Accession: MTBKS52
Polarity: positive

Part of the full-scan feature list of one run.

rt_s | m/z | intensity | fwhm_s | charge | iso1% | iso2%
1010 | 534.501 | 2.4e1 | 7 | - | - | -
1010 | 111.019 | 2.0e1 | 13 | - | - | -
1010 | 544.480 | 1.8e1 | 5 | - | - | -
1010 | 520.481 | 1.7e1 | 6 | - | - | -
1010 | 751.692 | 1.3e1 | 4 | - | - | -
1010 | 491.427 | 1.1e1 | 4 | - | - | -
1010 | 139.991 | 9.1e0 | 6 | - | - | -
1011 | 217.107 | 2.1e1 | 4 | - | - | -
1011 | 279.162 | 1.4e1 | 4 | - | - | -
1011 | 728.676 | 1.4e1 | 4 | - | - | -
1011 | 679.575 | 1.1e1 | 5 | - | - | -
1011 | 603.547 | 3.6e1 | 6 | - | - | -
1011 | 540.538 | 2.7e1 | 8 | - | - | -
1011 | 682.660 | 2.0e1 | 4 | - | - | -
1011 | 714.698 | 1.6e1 | 5 | - | - | -
1011 | 503.421 | 1.0e1 | 4 | - | - | -
1012 | 568.581 | 4.2e1 | 9 | - | - | -
1012 | 624.635 | 3.6e1 | 13 | - | - | -
1012 | 595.596 | 3.5e1 | 10 | - | - | -
1012 | 588.546 | 2.7e1 | 10 | - | - | -
1012 | 535.508 | 2.3e1 | 4 | - | - | -
1012 | 587.526 | 2.1e1 | 5 | - | - | -
1012 | 199.181 | 7.1e0 | 2 | - | - | -
1012 | 798.699 | 7.0e0 | 4 | - | - | -
1012 | 630.583 | 3.6e1 | 3 | - | - | -
1012 | 660.626 | 3.5e1 | 8 | - | - | -
1012 | 609.597 | 3.5e1 | 4 | - | - | -
1012 | 663.642 | 3.3e1 | 7 | - | - | -
1012 | 658.611 | 3.0e1 | 5 | - | - | -
1012 | 665.655 | 2.8e1 | 11 | - | - | -
1012 | 642.595 | 2.2e1 | 5 | - | - | -
1012 | 555.564 | 2.2e1 | 5 | - | - | -
1012 | 639.656 | 2.0e1 | 4 | - | - | -
1012 | 559.493 | 1.9e1 | 7 | - | - | -
1012 | 553.518 | 1.9e1 | 4 | - | - | -
1012 | 507.443 | 1.7e1 | 3 | - | - | -
1012 | 157.084 | 9.1e0 | 4 | - | - | -
1012 | 139.987 | 4.5e0 | 5 | - | - | -
1013 | 536.511 | 3.0e1 | 6 | - | - | -
1013 | 102.093 | 2.0e1 | 11 | - | - | -
1013 | 691.648 | 1.9e1 | 3 | - | - | -
1013 | 689.651 | 1.9e1 | 4 | - | - | -
1013 | 443.334 | 1.8e1 | 5 | - | - | -
1013 | 514.523 | 1.0e1 | 4 | - | - | -
1013 | 674.638 | 3.5e1 | 3 | - | - | -
1013 | 182.193 | 3.4e1 | 15 | - | - | -
1013 | 605.566 | 3.3e1 | 4 | - | - | -
1013 | 582.595 | 3.2e1 | 5 | - | - | -
1013 | 673.624 | 2.4e1 | 7 | - | - | -
1013 | 627.572 | 2.1e1 | 3 | - | - | -
1013 | 693.672 | 1.7e1 | 4 | - | - | -
1014 | 550.528 | 4.3e1 | 14 | - | - | -
1014 | 590.550 | 3.9e1 | 8 | - | - | -
1014 | 636.618 | 3.6e1 | 4 | - | - | -
1014 | 651.634 | 2.8e1 | 6 | - | - | -
1014 | 575.520 | 2.6e1 | 5 | - | - | -
1014 | 535.496 | 2.4e1 | 4 | - | - | -
1014 | 629.550 | 2.0e1 | 5 | - | - | -
1014 | 724.664 | 1.9e1 | 6 | - | - | -
1014 | 572.514 | 1.7e1 | 4 | - | - | -
1014 | 528.545 | 1.4e1 | 5 | - | - | -
1014 | 170.096 | 1.1e1 | 3 | - | - | -
1014 | 533.486 | 1.6e1 | 9 | - | - | -
1014 | 466.427 | 1.4e1 | 7 | - | - | -
1015 | 703.681 | 1.9e1 | 6 | - | - | -
1015 | 638.651 | 3.9e1 | 7 | - | - | -
1015 | 536.523 | 3.1e1 | 4 | - | - | -
1015 | 532.482 | 2.6e1 | 3 | - | - | -
1015 | 689.664 | 2.5e1 | 5 | - | - | -
1015 | 103.956 | 2.4e1 | 8 | - | - | -
1015 | 718.704 | 2.1e1 | 8 | - | - | -
1015 | 720.684 | 1.6e1 | 5 | - | - | -
1015 | 526.434 | 1.4e1 | 3 | - | - | -
1015 | 743.696 | 1.1e1 | 5 | - | - | -
1016 | 644.596 | 3.6e1 | 11 | - | - | -
1016 | 649.638 | 3.1e1 | 14 | - | - | -
1016 | 617.565 | 3.0e1 | 4 | - | - | -
1016 | 619.593 | 2.8e1 | 6 | - | - | -
1016 | 547.497 | 2.4e1 | 7 | - | - | -
1016 | 670.619 | 2.4e1 | 11 | - | - | -
1016 | 124.088 | 1.4e1 | 4 | - | - | -
1016 | 728.704 | 1.0e1 | 4 | - | - | -
1016 | 732.778 | 6.1e0 | 5 | - | - | -
1016 | 567.563 | 4.0e1 | 4 | - | - | -
1016 | 650.654 | 3.9e1 | 4 | - | - | -
1016 | 609.604 | 3.8e1 | 6 | - | - | -
1016 | 581.564 | 2.9e1 | 6 | - | - | -
1016 | 591.560 | 2.8e1 | 5 | - | - | -
1016 | 570.569 | 1.7e1 | 3 | - | - | -
1017 | 590.559 | 3.6e1 | 5 | - | - | -
1017 | 690.670 | 2.9e1 | 5 | - | - | -
1017 | 647.619 | 2.8e1 | 6 | - | - | -
1017 | 512.521 | 2.6e1 | 5 | - | - | -
1017 | 600.555 | 2.6e1 | 8 | - | - | -
1017 | 601.538 | 2.3e1 | 8 | - | - | -
1017 | 680.680 | 2.2e1 | 6 | - | - | -
1017 | 542.563 | 1.4e1 | 5 | - | - | -
1017 | 605.583 | 3.4e1 | 3 | - | - | -
1017 | 565.547 | 3.1e1 | 4 | - | - | -
1017 | 554.556 | 2.9e1 | 3 | - | - | -
1018 | 637.638 | 3.2e1 | 4 | - | - | -
1018 | 572.500 | 2.0e1 | 4 | - | - | -
1018 | 714.676 | 1.6e1 | 4 | - | - | -
1018 | 481.455 | 1.3e1 | 4 | - | - | -
1018 | 495.450 | 1.2e1 | 5 | - | - | -
1018 | 550.517 | 3.5e1 | 4 | - | - | -
1018 | 146.987 | 3.2e1 | 5 | - | - | -
1018 | 643.579 | 2.4e1 | 4 | - | - | -
1018 | 170.098 | 1.4e1 | 4 | - | - | -
1018 | 105.957 | 1.3e1 | 3 | - | - | -
1019 | 630.586 | 3.8e1 | 5 | - | - | -
1019 | 713.659 | 1.9e1 | 9 | - | - | -
1019 | 571.489 | 1.7e1 | 8 | - | - | -
1019 | 726.637 | 1.1e1 | 4 | - | - | -
1019 | 698.638 | 2.3e1 | 6 | - | - | -
1020 | 360.324 | 4.3e1 | 4 | - | - | -
1020 | 596.618 | 4.1e1 | 5 | - | - | -
1020 | 249.175 | 2.4e1 | 3 | - | - | -
1020 | 173.129 | 1.4e1 | 3 | - | - | -
1020 | 543.456 | 1.3e1 | 5 | - | - | -
1020 | 504.453 | 9.4e0 | 3 | - | - | -
1020 | 193.164 | 3.1e1 | 4 | - | - | -
1020 | 175.151 | 2.8e1 | 4 | - | - | -
1021 | 690.684 | 2.6e1 | 3 | - | - | -
1021 | 705.715 | 1.7e1 | 4 | - | - | -
1021 | 391.294 | 3.4e1 | 3 | - | - | -
1021 | 522.504 | 2.7e1 | 5 | - | - | -
1022 | 537.510 | 2.7e1 | 3 | - | - | -
1022 | 561.506 | 2.6e1 | 5 | - | - | -
1022 | 546.497 | 2.6e1 | 4 | - | - | -
1022 | 572.506 | 2.2e1 | 3 | - | - | -
1022 | 511.504 | 1.6e1 | 5 | - | - | -
1023 | 607.594 | 4.2e1 | 6 | - | - | -
1023 | 605.569 | 3.7e1 | 6 | - | - | -
1023 | 273.166 | 3.0e1 | 10 | - | - | -
1023 | 558.483 | 2.1e1 | 5 | - | - | -
1023 | 511.514 | 2.0e1 | 9 | - | - | -
1023 | 393.301 | 1.5e1 | 5 | - | - | -
1023 | 798.752 | 8.1e0 | 6 | - | - | -
1023 | 616.571 | 3.9e1 | 11 | - | - | -
1023 | 703.670 | 2.4e1 | 5 | - | - | -
1023 | 587.521 | 2.3e1 | 6 | - | - | -
1023 | 726.676 | 1.8e1 | 3 | - | - | -
1023 | 557.478 | 1.7e1 | 3 | - | - | -
1023 | 265.963 | 1.5e1 | 9 | - | - | -
1023 | 378.351 | 9.0e0 | 4 | - | - | -
1024 | 593.562 | 3.8e1 | 4 | - | - | -
1024 | 670.608 | 3.2e1 | 7 | - | - | -
1024 | 663.640 | 3.1e1 | 3 | - | - | -
1024 | 510.492 | 3.0e1 | 5 | - | - | -
1024 | 534.507 | 2.8e1 | 11 | - | - | -
1024 | 487.362 | 2.5e1 | 5 | - | - | -
1024 | 508.484 | 2.5e1 | 6 | - | - | -
1024 | 129.989 | 1.7e1 | 12 | - | - | -
1024 | 414.271 | 1.3e1 | 5 | - | - | -
1024 | 136.021 | 1.1e1 | 5 | - | - | -
1024 | 666.657 | 3.7e1 | 6 | - | - | -
1024 | 391.294 | 3.2e1 | 4 | - | - | -
1024 | 510.502 | 3.1e1 | 4 | - | - | -
1024 | 715.687 | 1.8e1 | 9 | - | - | -
1024 | 755.700 | 1.3e1 | 6 | - | - | -
1024 | 171.146 | 1.2e1 | 5 | - | - | -
1025 | 591.552 | 4.1e1 | 10 | - | - | -
1025 | 579.564 | 3.8e1 | 5 | - | - | -
1025 | 718.698 | 3.6e1 | 3 | - | - | -
1025 | 532.490 | 2.2e1 | 4 | - | - | -
1025 | 413.269 | 3.4e1 | 7 | - | - | -
1025 | 683.625 | 2.2e1 | 4 | - | - | -
1025 | 406.333 | 1.9e1 | 4 | - | - | -
1025 | 484.486 | 1.7e1 | 3 | - | - | -
1025 | 505.438 | 1.5e1 | 4 | - | - | -
1025 | 495.471 | 1.3e1 | 4 | - | - | -
1025 | 124.089 | 9.1e0 | 5 | - | - | -
1026 | 554.554 | 4.2e1 | 10 | - | - | -
1026 | 617.567 | 4.1e1 | 5 | - | - | -
1026 | 575.518 | 3.9e1 | 8 | - | - | -
1026 | 589.539 | 3.7e1 | 8 | - | - | -
1026 | 533.470 | 2.2e1 | 6 | - | - | -
1026 | 421.343 | 1.4e1 | 3 | - | - | -
1026 | 538.539 | 4.1e1 | 5 | - | - | -
1026 | 696.656 | 2.9e1 | 3 | - | - | -
1026 | 572.514 | 2.8e1 | 7 | - | - | -
1026 | 182.190 | 2.7e1 | 2 | - | - | -
1026 | 545.492 | 2.1e1 | 5 | - | - | -
1027 | 747.527 | 4.2e1 | 3 | - | - | -
1027 | 540.547 | 3.8e1 | 7 | - | - | -
1027 | 676.665 | 3.8e1 | 4 | - | - | -
1027 | 158.967 | 1.9e1 | 3 | - | - | -
1027 | 567.572 | 2.9e1 | 4 | - | - | -
1027 | 600.546 | 2.5e1 | 6 | - | - | -
1027 | 575.404 | 2.3e1 | 2 | - | - | -
1027 | 698.207 | 1.6e1 | 3 | - | - | -
1028 | 419.320 | 3.7e1 | 3 | - | - | -
1028 | 546.504 | 2.2e1 | 5 | - | - | -
1028 | 124.093 | 1.4e1 | 10 | - | - | -
1028 | 588.538 | 3.8e1 | 4 | - | - | -
1028 | 547.492 | 3.3e1 | 10 | - | - | -
1028 | 102.094 | 1.7e1 | 11 | - | - | -
1029 | 686.207 | 3.1e1 | 4 | - | - | -
1029 | 657.599 | 2.5e1 | 4 | - | - | -
